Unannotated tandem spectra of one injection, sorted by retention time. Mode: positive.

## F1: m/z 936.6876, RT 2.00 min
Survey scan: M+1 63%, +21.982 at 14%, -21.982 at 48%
{"data": [[184.0812, 257], [884.6508, 999], [918.5901, 60]]}

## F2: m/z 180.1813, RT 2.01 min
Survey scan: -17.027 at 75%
{"data": [[43.0212, 500], [45.0372, 500], [54.9947, 250], [56.0544, 250], [57.0723, 500], [68.0149, 250], [70.0372, 250], [74.0242, 250], [81.0704, 500], [97.9970, 500], [107.0537, 999], [137.0606, 500], [138.0446, 500], [180.1817, 749]]}

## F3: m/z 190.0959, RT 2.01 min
{"data": [[41.0378, 400], [42.0332, 200], [44.0514, 200], [44.9646, 200], [58.9939, 999], [67.0563, 200], [69.0714, 400], [76.0266, 200], [77.0421, 200], [88.0277, 400], [101.0449, 400], [128.0526, 400], [145.0837, 400], [160.0903, 400]]}

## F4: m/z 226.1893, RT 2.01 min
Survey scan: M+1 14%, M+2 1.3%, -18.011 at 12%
{"data": [[43.0544, 230], [55.0572, 481], [57.0712, 230], [67.0575, 306], [69.0726, 383], [79.0547, 230], [81.0704, 383], [83.0884, 999], [95.0876, 593], [97.1031, 306], [107.0900, 230], [109.1035, 230], [121.1043, 383], [180.1817, 306]]}

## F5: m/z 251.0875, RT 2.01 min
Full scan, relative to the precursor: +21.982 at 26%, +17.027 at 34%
{"data": [[59.0501, 82], [67.0184, 45], [137.0474, 999], [196.9715, 60], [223.9852, 127]]}

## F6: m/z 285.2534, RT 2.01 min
{"data": [[57.0680, 400], [71.0879, 200], [74.8779, 200], [81.0679, 200], [82.0388, 200], [83.0897, 200], [93.0729, 200], [97.1100, 400], [136.0653, 400], [137.0507, 999], [159.0926, 400], [171.1007, 400], [214.1163, 799], [242.1063, 599]]}

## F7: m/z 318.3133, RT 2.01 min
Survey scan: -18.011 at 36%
{"data": [[46.0644, 333], [58.0704, 333], [60.0467, 999], [67.0540, 333], [74.0629, 666], [81.0717, 666], [83.0884, 666], [91.0570, 666], [93.0729, 333], [95.0616, 333], [113.0626, 666], [201.1553, 666], [226.2287, 666], [282.2851, 666]]}

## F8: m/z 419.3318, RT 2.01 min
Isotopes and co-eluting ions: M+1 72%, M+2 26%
{"data": [[57.0712, 282], [71.0902, 94], [85.1054, 375], [86.1027, 94], [87.1032, 188], [107.0551, 94], [127.1493, 94], [130.1379, 94], [149.0289, 999], [184.0716, 94], [237.1463, 94], [251.0191, 94], [252.2764, 94], [299.1625, 188]]}

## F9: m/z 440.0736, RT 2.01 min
{"data": [[102.0532, 90], [103.0380, 90], [139.0404, 180], [141.0311, 90], [187.0081, 90], [239.0980, 90], [262.3097, 90], [273.2607, 77], [274.0255, 77], [280.7642, 77], [327.1490, 90], [419.1302, 90], [437.1174, 90], [440.0724, 999]]}

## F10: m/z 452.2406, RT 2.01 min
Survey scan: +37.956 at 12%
{"data": [[56.0534, 73], [86.1040, 147], [87.0573, 73], [104.0534, 147], [119.0883, 73], [120.0857, 999], [132.1077, 73], [136.0620, 73], [146.0688, 147], [160.2042, 73], [173.0789, 147], [206.1510, 73], [279.1840, 293], [440.0842, 147]]}

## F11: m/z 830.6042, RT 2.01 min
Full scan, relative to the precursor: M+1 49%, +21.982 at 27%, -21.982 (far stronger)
{"data": [[86.0988, 37], [98.0652, 19], [104.1107, 19], [120.0903, 19], [125.0016, 19], [136.0538, 19], [168.0809, 19], [184.0811, 452], [185.8299, 19], [726.5355, 37], [767.2168, 37], [771.5242, 115], [812.5757, 37], [830.6141, 999]]}

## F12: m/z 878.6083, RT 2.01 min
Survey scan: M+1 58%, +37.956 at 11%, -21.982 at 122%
{"data": [[51.0805, 27], [80.9515, 27], [81.9484, 27], [86.0962, 27], [184.0811, 533], [208.8577, 27], [349.7190, 27], [355.3659, 27], [559.5290, 55], [732.5939, 55], [754.5984, 55], [780.5797, 55], [830.6141, 540], [878.6207, 999]]}

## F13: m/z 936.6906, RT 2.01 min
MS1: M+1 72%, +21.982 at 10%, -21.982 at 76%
{"data": [[44.9109, 45], [73.0372, 45], [184.0811, 321], [184.9249, 45], [258.8230, 45], [279.2826, 90], [289.3582, 45], [295.0735, 45], [340.0236, 45], [353.8072, 45], [678.5823, 90], [692.5172, 90], [878.6165, 411], [936.6956, 999]]}

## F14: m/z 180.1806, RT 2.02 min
{"data": [[45.0334, 328], [53.0436, 328], [55.0468, 164], [57.0701, 328], [69.0702, 164], [70.0219, 164], [74.0097, 164], [77.0446, 164], [79.0572, 328], [84.9278, 164], [89.0645, 164], [93.0729, 328], [97.9984, 328], [107.0522, 999]]}

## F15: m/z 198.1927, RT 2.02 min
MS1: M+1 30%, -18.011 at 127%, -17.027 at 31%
{"data": [[41.0414, 250], [43.0470, 250], [44.0495, 500], [55.0603, 250], [56.0260, 250], [57.0691, 250], [67.0437, 250], [69.0691, 250], [71.9531, 250], [81.0362, 250], [83.0872, 500], [98.9747, 999], [106.0672, 250], [107.0479, 250]]}

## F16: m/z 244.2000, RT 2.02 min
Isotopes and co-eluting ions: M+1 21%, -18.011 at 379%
{"data": [[55.0562, 546], [57.0712, 473], [67.0552, 317], [69.0714, 716], [79.0547, 316], [81.0704, 720], [83.0872, 999], [93.0716, 580], [95.0876, 772], [97.1031, 577], [107.0857, 513], [121.1028, 664], [163.1490, 312], [180.1817, 584]]}

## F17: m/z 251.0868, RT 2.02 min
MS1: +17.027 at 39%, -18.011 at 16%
{"data": [[55.0562, 42], [59.0512, 56], [67.0161, 56], [97.0339, 56], [137.0507, 999], [163.1562, 42], [180.1817, 42], [196.9696, 56], [223.9831, 175]]}

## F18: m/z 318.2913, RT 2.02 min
{"data": [[45.0570, 200], [46.0663, 200], [48.0580, 200], [58.0661, 599], [60.0467, 599], [67.0437, 200], [74.0592, 200], [81.0362, 200], [91.0530, 999], [95.0876, 200], [137.0523, 799], [208.1779, 400], [226.2182, 999], [318.2926, 799]]}

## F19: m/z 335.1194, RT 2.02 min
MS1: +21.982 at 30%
{"data": [[91.0583, 49], [98.0262, 195], [114.0450, 195], [142.0376, 49], [148.0526, 49], [149.0323, 49], [160.0423, 573], [176.0740, 999], [189.0759, 49], [209.7849, 49], [226.2224, 49], [241.0797, 49], [243.1067, 49], [261.0298, 49]]}

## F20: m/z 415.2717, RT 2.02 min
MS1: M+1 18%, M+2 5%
{"data": [[70.0678, 350], [86.1001, 235], [134.0841, 301], [141.1062, 446], [157.1398, 46], [169.1047, 999], [185.1390, 46], [229.1616, 86], [247.1730, 184], [282.1836, 145], [300.2014, 122], [397.2603, 46]]}

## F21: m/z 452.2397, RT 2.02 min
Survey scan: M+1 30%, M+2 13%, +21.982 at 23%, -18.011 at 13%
{"data": [[56.0471, 42], [76.0915, 42], [86.0962, 125], [89.0605, 83], [93.0648, 42], [120.0842, 999], [134.0857, 83], [141.1062, 83], [146.0671, 83], [169.1065, 208], [279.1863, 166], [282.2025, 83], [300.1989, 83], [434.2807, 83]]}

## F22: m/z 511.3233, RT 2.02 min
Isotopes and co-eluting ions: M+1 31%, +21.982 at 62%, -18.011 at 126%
{"data": [[155.0154, 107], [265.2564, 55], [339.3035, 999]]}

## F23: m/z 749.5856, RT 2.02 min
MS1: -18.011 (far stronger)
{"data": [[104.1107, 46], [184.0773, 676], [185.0816, 69], [186.0829, 46], [339.3087, 92], [359.2790, 46], [608.5721, 69], [731.5634, 212], [747.2581, 46], [749.5803, 999]]}

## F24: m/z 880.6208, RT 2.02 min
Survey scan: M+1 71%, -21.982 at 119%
{"data": [[47.0318, 22], [68.0497, 22], [147.8184, 22], [184.0811, 455], [232.1690, 22], [344.8112, 22], [380.4615, 22], [463.3262, 22], [465.2431, 22], [495.3366, 22], [731.6014, 43], [749.6072, 182], [862.5609, 43], [880.6214, 999]]}

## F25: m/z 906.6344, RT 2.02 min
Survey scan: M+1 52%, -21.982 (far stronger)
{"data": [[125.1415, 32], [143.9635, 32], [184.0830, 65], [196.0043, 32], [222.8110, 32], [295.9601, 32], [315.2061, 32], [345.8349, 32], [384.6837, 32], [461.2715, 32], [808.6265, 65], [847.5899, 65], [880.6172, 268], [906.6343, 999]]}

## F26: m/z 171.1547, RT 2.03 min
{"data": [[40.9263, 135], [55.0552, 717], [58.0661, 999], [59.0502, 135], [62.9317, 135], [68.0533, 403], [69.0797, 135], [70.0655, 135], [72.0474, 269], [73.0769, 135], [79.0598, 135], [81.0540, 135], [83.0642, 135], [122.1009, 269]]}

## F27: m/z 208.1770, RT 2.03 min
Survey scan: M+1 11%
{"data": [[41.0388, 74], [57.0352, 37], [58.0651, 37], [59.0491, 74], [69.0715, 37], [70.0526, 37], [74.0630, 74], [75.0532, 37], [165.1226, 74], [178.1315, 74], [190.1192, 74], [192.1496, 111], [193.1541, 325], [208.1761, 999]]}

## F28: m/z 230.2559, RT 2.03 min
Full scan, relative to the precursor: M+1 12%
{"data": [[43.0581, 200], [44.0533, 400], [55.0573, 200], [57.0723, 400], [58.0651, 999], [62.0640, 200], [67.0541, 400], [71.0879, 200], [91.0558, 200], [97.0728, 200], [131.0648, 200], [149.1835, 200], [188.1266, 200], [208.1740, 599]]}

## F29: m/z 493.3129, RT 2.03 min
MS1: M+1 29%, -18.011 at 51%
{"data": [[57.0713, 45], [69.0703, 90], [73.0337, 45], [79.0510, 45], [81.0768, 90], [85.0679, 45], [109.0801, 135], [135.1245, 90], [137.0031, 90], [155.0208, 180], [247.2484, 90], [265.2682, 90], [339.3039, 999], [475.3068, 90]]}

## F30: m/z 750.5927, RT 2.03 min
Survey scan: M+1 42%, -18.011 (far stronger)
{"data": [[177.1706, 31], [184.0794, 694], [185.0895, 47], [186.0812, 31], [339.3039, 102], [361.2827, 31], [496.3793, 31], [609.5162, 78], [732.5795, 47], [750.5934, 999]]}

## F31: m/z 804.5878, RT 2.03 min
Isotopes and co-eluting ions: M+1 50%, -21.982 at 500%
{"data": [[184.0794, 470], [745.5043, 33], [750.5895, 139], [786.6154, 33], [804.5921, 999]]}

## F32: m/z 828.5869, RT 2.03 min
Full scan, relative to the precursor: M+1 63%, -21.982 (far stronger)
{"data": [[47.0483, 18], [86.0976, 18], [146.9808, 18], [152.9977, 18], [184.0794, 383], [236.1563, 18], [597.3539, 35], [645.5095, 35], [743.5639, 35], [745.4966, 35], [754.5567, 35], [769.4888, 105], [804.5961, 394], [828.5911, 999]]}

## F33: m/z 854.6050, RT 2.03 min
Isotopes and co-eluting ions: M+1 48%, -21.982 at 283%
{"data": [[184.0813, 999], [769.5277, 45], [795.5248, 59], [828.5911, 148]]}

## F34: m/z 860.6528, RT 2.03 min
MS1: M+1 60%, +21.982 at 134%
{"data": [[184.0813, 340], [854.6100, 209], [860.6436, 999]]}

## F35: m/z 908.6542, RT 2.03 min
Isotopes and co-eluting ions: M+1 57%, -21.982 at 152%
{"data": [[184.0794, 368], [394.7633, 29], [754.5683, 29], [849.5723, 44], [860.5199, 44], [860.6518, 473], [908.6592, 999]]}

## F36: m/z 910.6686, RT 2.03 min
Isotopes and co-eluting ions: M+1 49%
{"data": [[184.0794, 282], [185.0818, 27], [192.1028, 13], [246.8110, 13], [262.0551, 13], [274.7638, 13], [390.4388, 13], [432.9876, 13], [473.3877, 13], [479.7538, 13], [825.5921, 27], [892.5988, 27], [908.6677, 239], [910.6599, 999]]}

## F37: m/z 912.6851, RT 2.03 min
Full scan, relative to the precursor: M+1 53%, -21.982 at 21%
{"data": [[184.0794, 290], [185.0742, 18], [231.2066, 18], [262.0620, 36], [333.9253, 18], [349.0942, 18], [349.7246, 18], [370.7521, 18], [371.3558, 18], [684.8945, 36], [811.6475, 36], [868.6813, 36], [910.6514, 284], [912.6882, 999]]}

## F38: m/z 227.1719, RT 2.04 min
{"data": [[41.0415, 500], [56.0597, 500], [71.0761, 500], [79.0635, 500], [81.0705, 500], [82.0656, 999], [83.0885, 500], [84.0547, 500], [86.0610, 500], [95.0932, 500], [96.0976, 500], [98.0931, 500], [100.1133, 500], [108.0755, 500]]}

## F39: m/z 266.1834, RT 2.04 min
{"data": [[103.0424, 47], [119.0394, 78], [136.0671, 999]]}

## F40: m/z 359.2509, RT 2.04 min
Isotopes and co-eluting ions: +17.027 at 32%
{"data": [[97.0160, 178], [116.0560, 178], [132.0141, 459], [136.0720, 178], [238.2277, 999], [253.1726, 178], [262.2235, 178], [269.1183, 267], [271.0977, 178], [279.1866, 178], [286.1450, 178], [296.2143, 555], [314.2317, 356], [342.2224, 356]]}

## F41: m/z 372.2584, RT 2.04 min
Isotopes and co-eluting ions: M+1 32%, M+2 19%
{"data": [[55.0552, 500], [71.0737, 500], [101.0619, 999], [105.0551, 500], [129.0629, 999], [133.0982, 500], [197.8643, 500], [216.7775, 500], [234.0811, 500], [238.2320, 500], [249.1015, 999], [255.1757, 500], [268.0105, 500], [279.1819, 500]]}

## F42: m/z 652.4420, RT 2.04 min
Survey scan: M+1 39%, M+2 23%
{"data": [[89.0646, 621], [111.0455, 155], [115.8638, 155], [119.9304, 155], [133.0853, 466], [177.1313, 155], [184.0775, 999], [185.0856, 466], [186.0831, 621], [195.1103, 155], [265.1560, 155], [309.1948, 311], [372.2718, 311], [635.4088, 621]]}

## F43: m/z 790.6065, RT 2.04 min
{"data": [[184.0813, 951], [339.3013, 83], [649.5471, 722], [652.5269, 50], [772.6224, 83], [790.5975, 999]]}

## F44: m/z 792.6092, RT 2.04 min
{"data": [[125.0065, 42], [184.0813, 999], [185.0856, 42], [313.2733, 42], [649.5435, 144], [651.5651, 458], [790.1115, 42], [790.5935, 346]]}

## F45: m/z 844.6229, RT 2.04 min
{"data": [[85.0290, 95], [184.0794, 700], [188.9679, 95], [228.0909, 95], [330.2195, 95], [341.8923, 95], [349.1467, 95], [378.0589, 95], [398.1941, 95], [451.3383, 95], [651.5616, 695], [703.5940, 381], [785.4570, 286], [792.6259, 999]]}

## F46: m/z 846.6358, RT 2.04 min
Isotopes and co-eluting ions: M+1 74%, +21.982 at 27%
{"data": [[66.0943, 34], [86.1002, 34], [106.9244, 34], [177.8259, 34], [184.0794, 840], [198.2341, 34], [308.3502, 34], [361.2213, 34], [385.0894, 34], [705.6234, 68], [787.5104, 103], [828.5830, 68], [844.5985, 136], [846.6378, 999]]}

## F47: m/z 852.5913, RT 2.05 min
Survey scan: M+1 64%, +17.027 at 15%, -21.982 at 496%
{"data": [[51.0022, 32], [55.0427, 32], [107.8857, 32], [165.8873, 32], [184.0794, 409], [273.1169, 32], [276.1703, 32], [301.0277, 32], [767.5251, 64], [793.5164, 128], [834.6338, 128], [850.5475, 96], [850.6705, 191], [852.5858, 999]]}

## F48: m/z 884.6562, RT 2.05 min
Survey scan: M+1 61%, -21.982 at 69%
{"data": [[184.0794, 230], [185.0837, 10], [825.5962, 10], [852.5775, 27], [884.6556, 999]]}

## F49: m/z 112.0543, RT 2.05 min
{"data": [[40.0188, 83], [40.9946, 83], [42.0222, 96], [43.0322, 96], [44.0140, 83], [67.0379, 289], [68.0160, 96], [69.0457, 193], [81.0438, 96], [82.0565, 193], [83.0576, 386], [84.0635, 193], [94.0448, 193], [95.0286, 999]]}

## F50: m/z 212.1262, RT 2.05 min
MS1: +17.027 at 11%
{"data": [[45.0352, 198], [69.0690, 49], [70.0654, 148], [77.0396, 148], [83.0525, 49], [89.0617, 49], [92.0547, 148], [94.0666, 247], [119.0667, 477], [125.0738, 999], [131.9638, 99], [153.0739, 99], [195.0903, 198], [212.1260, 99]]}

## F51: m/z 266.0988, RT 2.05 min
{"data": [[136.0636, 999], [266.1015, 50]]}

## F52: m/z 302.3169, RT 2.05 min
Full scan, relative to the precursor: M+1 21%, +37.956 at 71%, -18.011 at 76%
{"data": [[55.0499, 200], [59.0652, 200], [60.0434, 799], [67.0540, 400], [69.0095, 200], [81.0754, 200], [83.0871, 400], [95.0875, 400], [105.0362, 200], [121.1011, 200], [123.1184, 200], [131.0694, 200], [136.0619, 999], [284.3050, 400]]}

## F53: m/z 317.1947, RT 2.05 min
{"data": [[44.0495, 279], [60.0489, 93], [72.0830, 279], [74.0640, 186], [83.0858, 93], [86.1000, 372], [87.1005, 93], [93.0769, 93], [100.0555, 93], [104.0748, 372], [115.0919, 279], [143.0845, 279], [147.0845, 999], [257.1073, 279]]}

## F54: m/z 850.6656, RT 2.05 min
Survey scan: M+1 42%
{"data": [[86.0974, 43], [125.0031, 43], [184.0829, 657], [303.9725, 43], [311.2635, 43], [325.2399, 43], [752.5607, 43], [754.5707, 43], [758.6257, 64], [776.6105, 999], [791.4734, 43], [832.6114, 43], [850.6565, 759]]}

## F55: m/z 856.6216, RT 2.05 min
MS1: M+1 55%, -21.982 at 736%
{"data": [[86.0974, 15], [184.0771, 219], [185.0815, 15], [673.5427, 23], [771.5821, 15], [796.5225, 15], [797.5381, 48], [803.5663, 15], [832.6033, 15], [838.5873, 15], [850.6606, 47], [856.6185, 999]]}

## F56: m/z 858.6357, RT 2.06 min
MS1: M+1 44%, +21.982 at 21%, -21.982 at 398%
{"data": [[184.0829, 293], [185.0834, 22], [673.5646, 22], [797.5342, 33], [799.5596, 33], [855.9194, 22], [856.6185, 234], [858.6310, 999]]}

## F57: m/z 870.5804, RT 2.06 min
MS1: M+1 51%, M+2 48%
{"data": [[184.0752, 141], [729.6140, 57], [811.5017, 71], [860.6583, 999], [870.5818, 369]]}

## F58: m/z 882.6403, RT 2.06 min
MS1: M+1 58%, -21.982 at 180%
{"data": [[63.0822, 16], [86.1013, 16], [184.0790, 370], [215.7809, 16], [265.9066, 16], [384.6696, 16], [452.8374, 16], [504.3727, 16], [536.7476, 16], [797.5421, 32], [823.5404, 32], [870.5901, 92], [879.9201, 32], [882.6361, 999]]}

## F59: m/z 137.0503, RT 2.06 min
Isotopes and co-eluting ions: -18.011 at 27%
{"data": [[46.9538, 53], [55.0342, 62], [65.0189, 62], [66.0200, 62], [67.0068, 62], [68.0346, 123], [80.0411, 62], [92.0304, 62], [93.0295, 123], [94.0720, 123], [108.0592, 62], [110.0375, 246], [119.0391, 123], [120.0425, 999]]}

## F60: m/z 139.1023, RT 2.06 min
{"data": [[41.0387, 333], [43.0184, 666], [56.9693, 666], [67.0310, 333], [68.0346, 333], [83.0589, 333], [93.0457, 666], [94.0352, 666], [96.0437, 999], [97.9914, 333], [110.0832, 666], [111.0986, 333], [120.0333, 333], [121.0424, 333]]}

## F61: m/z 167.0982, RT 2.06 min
{"data": [[54.0348, 65], [67.0551, 48], [81.0463, 999], [94.0666, 85], [122.0712, 162], [139.0999, 96]]}

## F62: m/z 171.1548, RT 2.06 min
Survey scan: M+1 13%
{"data": [[42.0341, 71], [43.0423, 71], [46.0672, 71], [54.0348, 71], [55.0551, 176], [58.0671, 999], [59.0479, 71], [67.0540, 71], [81.0450, 332], [82.0642, 106], [94.0666, 106], [96.0851, 106], [121.0918, 106], [122.0696, 141]]}

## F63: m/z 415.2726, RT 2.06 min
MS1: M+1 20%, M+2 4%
{"data": [[70.0677, 381], [86.1013, 275], [134.0823, 260], [141.1044, 236], [157.1362, 49], [169.1008, 999], [185.1331, 56], [229.1614, 102], [247.1705, 93], [282.1857, 91], [300.2084, 119]]}

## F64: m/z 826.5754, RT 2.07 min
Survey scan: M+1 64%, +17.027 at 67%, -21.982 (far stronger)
{"data": [[84.9032, 33], [86.1039, 33], [91.9711, 33], [154.8089, 33], [173.1250, 33], [184.0771, 420], [185.0853, 33], [186.0827, 65], [343.9346, 33], [643.5031, 98], [650.5204, 98], [767.4808, 251], [808.5419, 65], [826.5720, 999]]}

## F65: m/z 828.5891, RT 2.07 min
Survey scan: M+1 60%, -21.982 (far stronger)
{"data": [[55.0394, 6], [86.0987, 12], [146.9856, 18], [184.0829, 130], [195.8487, 6], [643.4996, 12], [645.5154, 32], [754.5552, 12], [767.5081, 18], [769.5145, 120], [802.5866, 12], [810.5932, 12], [826.5842, 81], [828.5814, 999]]}

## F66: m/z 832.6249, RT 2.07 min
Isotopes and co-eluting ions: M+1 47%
{"data": [[184.0790, 350], [830.6013, 34], [832.6195, 999]]}

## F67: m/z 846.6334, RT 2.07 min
{"data": [[184.0771, 156], [832.6236, 999]]}

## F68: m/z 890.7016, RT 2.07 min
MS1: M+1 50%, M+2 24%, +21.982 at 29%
{"data": [[60.0815, 13], [86.0987, 26], [184.0829, 232], [185.0834, 13], [228.1880, 13], [283.1521, 13], [401.0814, 13], [470.5412, 13], [487.4730, 13], [787.5009, 53], [805.6113, 39], [833.6215, 26], [846.5993, 131], [890.7001, 999]]}

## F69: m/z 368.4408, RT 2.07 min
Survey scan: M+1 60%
{"data": [[69.0701, 856], [90.8612, 999], [95.0875, 999], [109.9417, 999], [110.9238, 999], [122.1006, 999], [136.0766, 999], [137.0555, 999], [244.1527, 999], [245.1639, 999], [266.9204, 856], [275.0964, 999], [328.8182, 999], [354.8728, 999]]}

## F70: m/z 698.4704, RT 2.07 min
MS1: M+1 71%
{"data": [[86.0987, 146], [184.0790, 583], [221.0918, 291], [284.1248, 146], [295.1286, 146], [304.0459, 146], [368.4169, 146], [369.1591, 146], [390.8128, 146], [417.0463, 146], [447.7318, 146], [491.1692, 146], [585.1531, 291], [698.4722, 999]]}

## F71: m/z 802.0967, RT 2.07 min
{"data": [[76.0669, 107], [86.0960, 321], [125.0014, 107], [147.0248, 107], [161.0108, 107], [184.0790, 999], [186.0731, 107], [195.9312, 107], [515.4254, 214], [619.4888, 428], [698.5094, 214], [743.5008, 650], [784.6164, 214], [800.0680, 214]]}

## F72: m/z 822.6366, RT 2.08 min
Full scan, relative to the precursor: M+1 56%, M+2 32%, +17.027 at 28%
{"data": [[184.0809, 999], [186.0846, 49], [804.5782, 66], [818.5990, 416]]}

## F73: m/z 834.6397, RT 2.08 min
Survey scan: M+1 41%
{"data": [[184.0790, 331], [834.6399, 999]]}

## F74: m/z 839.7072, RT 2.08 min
{"data": [[184.0790, 174], [834.6318, 999]]}

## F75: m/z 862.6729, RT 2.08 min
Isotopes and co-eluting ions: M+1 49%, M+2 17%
{"data": [[184.0790, 307], [862.6711, 999]]}

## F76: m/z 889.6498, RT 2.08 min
{"data": [[184.0828, 184], [862.6711, 999]]}

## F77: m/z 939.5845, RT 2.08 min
{"data": [[184.0790, 500], [225.0948, 250], [231.9289, 250], [254.8026, 250], [261.2316, 250], [270.0499, 250], [270.1769, 250], [399.0265, 500], [447.3393, 500], [758.6409, 500], [854.6203, 500], [855.6066, 500], [889.5258, 500], [889.6976, 999]]}

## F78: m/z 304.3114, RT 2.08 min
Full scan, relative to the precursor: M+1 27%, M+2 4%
{"data": [[58.0671, 303], [91.0569, 883], [111.1163, 151], [113.0580, 303], [135.0670, 151], [163.0950, 151], [212.2426, 999], [215.0094, 151], [224.2101, 151], [227.1256, 151], [231.7428, 151], [233.2900, 151], [256.2763, 454], [304.3131, 758]]}

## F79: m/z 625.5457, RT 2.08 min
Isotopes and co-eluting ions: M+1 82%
{"data": [[69.0737, 333], [81.9483, 333], [93.0742, 333], [107.0899, 666], [135.1258, 333], [162.0485, 333], [184.0790, 333], [185.1387, 333], [186.8196, 333], [203.1992, 333], [212.2385, 333], [221.0876, 333], [256.2786, 333], [339.2953, 999]]}

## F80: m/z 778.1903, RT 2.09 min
{"data": [[184.0790, 999]]}

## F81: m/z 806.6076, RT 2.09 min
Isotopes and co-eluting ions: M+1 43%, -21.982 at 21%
{"data": [[184.0809, 551], [806.6006, 999]]}

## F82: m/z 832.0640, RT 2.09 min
{"data": [[184.0790, 276], [806.6006, 999]]}

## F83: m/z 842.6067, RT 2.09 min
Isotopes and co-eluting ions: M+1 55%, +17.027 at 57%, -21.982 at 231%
{"data": [[184.0771, 135], [415.3462, 65], [417.3420, 43], [701.5807, 999], [772.5424, 43], [773.5154, 43], [783.4791, 108], [806.6006, 43], [831.5935, 65], [832.2867, 43], [832.6273, 386]]}

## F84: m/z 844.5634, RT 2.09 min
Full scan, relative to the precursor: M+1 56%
{"data": [[47.9042, 28], [86.0987, 56], [135.8750, 28], [148.9498, 28], [184.0771, 112], [366.3885, 28], [369.4022, 28], [381.2097, 28], [701.5659, 290], [703.5923, 289], [785.4708, 226], [804.5623, 56], [842.6168, 140], [844.5556, 999]]}

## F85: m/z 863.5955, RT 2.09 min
{"data": [[184.0771, 999], [185.0814, 181], [848.6406, 153]]}

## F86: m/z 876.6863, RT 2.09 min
{"data": [[184.0809, 162], [863.6703, 999]]}

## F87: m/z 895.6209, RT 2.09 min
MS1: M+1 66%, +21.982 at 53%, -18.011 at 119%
{"data": [[124.8915, 135], [147.0912, 135], [184.0809, 269], [190.9238, 135], [248.1081, 135], [254.2824, 135], [290.7509, 135], [303.6907, 135], [675.9810, 269], [710.0338, 269], [837.6675, 269], [876.6253, 269], [877.6201, 269], [895.6180, 999]]}

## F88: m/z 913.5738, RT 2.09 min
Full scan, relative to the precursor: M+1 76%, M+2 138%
{"data": [[75.0773, 180], [184.0771, 360], [202.0290, 180], [225.1939, 180], [254.0628, 180], [262.0568, 180], [262.8810, 180], [335.7194, 180], [360.1715, 180], [370.2319, 180], [828.5891, 999], [877.6201, 360], [883.5880, 360], [895.6433, 540]]}

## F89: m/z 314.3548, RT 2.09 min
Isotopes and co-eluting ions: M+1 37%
{"data": [[56.9322, 100], [90.0913, 100], [96.0424, 100], [120.0872, 199], [121.0841, 100], [130.0625, 100], [136.0636, 100], [157.0834, 100], [177.0992, 100], [193.1733, 100], [243.7512, 199], [243.9509, 199], [244.1551, 199], [314.3582, 999]]}

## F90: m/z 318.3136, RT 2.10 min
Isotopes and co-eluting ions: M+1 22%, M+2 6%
{"data": [[41.0396, 86], [42.0368, 86], [55.0540, 171], [56.0491, 86], [57.0733, 86], [58.0692, 86], [60.0467, 999], [61.9532, 86], [67.0574, 171], [69.0678, 86], [91.0543, 171], [93.0701, 257], [252.2740, 171], [282.2991, 342]]}

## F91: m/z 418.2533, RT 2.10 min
{"data": [[76.8941, 68], [81.0096, 68], [86.0987, 999], [88.9265, 68], [98.0596, 68], [101.9878, 68], [104.0576, 68], [146.0670, 135], [146.8562, 68], [158.0607, 68], [172.1058, 68], [174.0230, 68], [183.0908, 68], [245.1949, 203]]}

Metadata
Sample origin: Homo sapiens
Instrument: ABI Sciex 6600 TripleTOF
Study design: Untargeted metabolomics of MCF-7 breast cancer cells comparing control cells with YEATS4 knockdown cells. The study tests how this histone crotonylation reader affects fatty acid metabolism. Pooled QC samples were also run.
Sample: genotype: wild type; material: breast cancer cells; strain: MCF-7; chromatography: Reversed phase; ACQUITY UPLC BEH Amide (100 x 2.1mm,1.7um)
Title: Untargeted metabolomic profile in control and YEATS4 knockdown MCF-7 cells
